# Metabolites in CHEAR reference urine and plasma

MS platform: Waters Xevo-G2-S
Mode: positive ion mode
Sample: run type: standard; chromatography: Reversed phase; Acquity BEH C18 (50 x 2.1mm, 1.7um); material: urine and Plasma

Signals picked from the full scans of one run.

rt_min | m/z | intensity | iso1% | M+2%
5.62 | 183.993 | 7.0e2 | - | -
5.62 | 105.951 | 6.2e2 | - | -
5.62 | 139.960 | 2.9e2 | - | -
5.62 | 138.056 | 2.8e2 | - | -
5.62 | 174.098 | 2.7e2 | - | -
5.64 | 111.025 | 4.9e2 | - | -
5.64 | 184.112 | 4.8e2 | - | -
5.64 | 523.870 | 3.9e2 | - | -
5.66 | 109.023 | 7.0e2 | - | -
5.66 | 140.011 | 5.9e2 | - | -
5.66 | 262.897 | 4.6e2 | - | -
5.66 | 173.077 | 3.8e2 | - | -
5.66 | 313.919 | 3.8e2 | - | -
5.66 | 274.050 | 2.9e2 | - | -
5.66 | 89.507 | 2.8e2 | - | -
5.66 | 261.898 | 2.6e2 | - | -
5.67 | 252.062 | 7.7e2 | - | -
5.67 | 337.102 | 4.2e2 | - | -
5.67 | 308.921 | 3.8e2 | - | -
5.67 | 110.074 | 3.6e2 | - | -
5.67 | 186.981 | 3.4e2 | - | -
5.67 | 327.918 | 2.5e2 | - | -
5.67 | 138.981 | 2.5e2 | - | -
5.67 | 336.875 | 2.2e2 | - | -
5.67 | 131.929 | 1.6e2 | - | -
5.69 | 105.954 | 7.6e2 | - | -
5.69 | 174.952 | 6.8e2 | - | -
5.69 | 172.980 | 6.3e2 | - | -
5.69 | 130.011 | 6.2e2 | - | -
5.69 | 133.994 | 6.2e2 | - | -
5.69 | 338.341 | 4.9e2 | - | -
5.69 | 476.306 | 4.2e2 | - | -
5.69 | 158.156 | 4.2e2 | - | -
5.69 | 291.884 | 3.2e2 | - | -
5.69 | 124.082 | 2.9e2 | - | -
5.69 | 134.066 | 2.4e2 | - | -
5.69 | 411.849 | 2.2e2 | - | -
5.69 | 168.009 | 2.0e2 | - | -
5.69 | 428.823 | 1.5e2 | - | -
5.71 | 287.890 | 3.9e2 | - | -
5.71 | 145.035 | 3.7e2 | - | -
5.71 | 437.234 | 3.6e2 | - | -
5.71 | 280.086 | 3.1e2 | - | -
5.71 | 139.966 | 2.9e2 | - | -
5.71 | 524.859 | 2.4e2 | - | -
5.71 | 523.885 | 2.3e2 | - | -
5.72 | 138.995 | 7.4e2 | - | -
5.72 | 291.890 | 7.0e2 | - | -
5.72 | 432.276 | 6.9e2 | - | -
5.72 | 556.257 | 4.1e2 | - | -
5.72 | 145.986 | 3.4e2 | - | -
5.72 | 341.901 | 3.2e2 | - | -
5.72 | 201.982 | 2.4e2 | - | -
5.72 | 140.990 | 2.0e2 | - | -
5.74 | 222.113 | 6.4e2 | - | -
5.74 | 130.534 | 5.1e2 | - | -
5.74 | 112.016 | 4.9e2 | - | -
5.74 | 180.984 | 4.8e2 | - | -
5.74 | 476.296 | 3.8e2 | - | -
5.74 | 261.909 | 3.7e2 | - | -
5.74 | 280.100 | 3.4e2 | - | -
5.74 | 185.111 | 2.6e2 | - | -
5.74 | 318.897 | 2.5e2 | - | -
5.74 | 565.565 | 2.2e2 | - | -
5.74 | 182.190 | 1.7e2 | - | -
5.76 | 105.950 | 3.9e2 | - | -
5.76 | 130.004 | 3.6e2 | - | -
5.76 | 184.975 | 3.5e2 | - | -
5.76 | 193.920 | 3.1e2 | - | -
5.77 | 236.958 | 5.4e2 | - | -
5.77 | 145.982 | 4.2e2 | - | -
5.77 | 158.149 | 2.5e2 | - | -
5.79 | 195.122 | 4.9e2 | - | -
5.79 | 476.314 | 3.9e2 | - | -
5.79 | 208.101 | 3.8e2 | - | -
5.79 | 283.177 | 3.6e2 | - | -
5.79 | 145.032 | 2.4e2 | - | -
5.79 | 377.887 | 2.0e2 | - | -
5.81 | 313.886 | 6.7e2 | - | -
5.81 | 178.988 | 6.1e2 | - | -
5.81 | 173.028 | 5.9e2 | - | -
5.81 | 138.989 | 4.5e2 | - | -
5.81 | 287.893 | 4.1e2 | - | -
5.81 | 239.155 | 3.5e2 | - | -
5.81 | 274.051 | 3.3e2 | - | -
5.81 | 239.142 | 3.2e2 | - | -
5.81 | 135.994 | 2.8e2 | - | -
5.82 | 291.911 | 6.1e2 | - | -
5.82 | 282.913 | 5.1e2 | - | -
5.82 | 427.849 | 4.1e2 | - | -
5.82 | 130.063 | 3.7e2 | - | -
5.82 | 275.935 | 3.5e2 | - | -
5.82 | 335.846 | 2.7e2 | - | -
5.82 | 399.254 | 2.5e2 | - | -
5.82 | 74.096 | 2.0e2 | - | -
5.84 | 239.943 | 5.6e2 | - | -
5.84 | 279.110 | 5.1e2 | - | -
5.84 | 98.510 | 4.4e2 | - | -
5.84 | 141.987 | 4.2e2 | - | -
5.84 | 556.301 | 2.5e2 | - | -
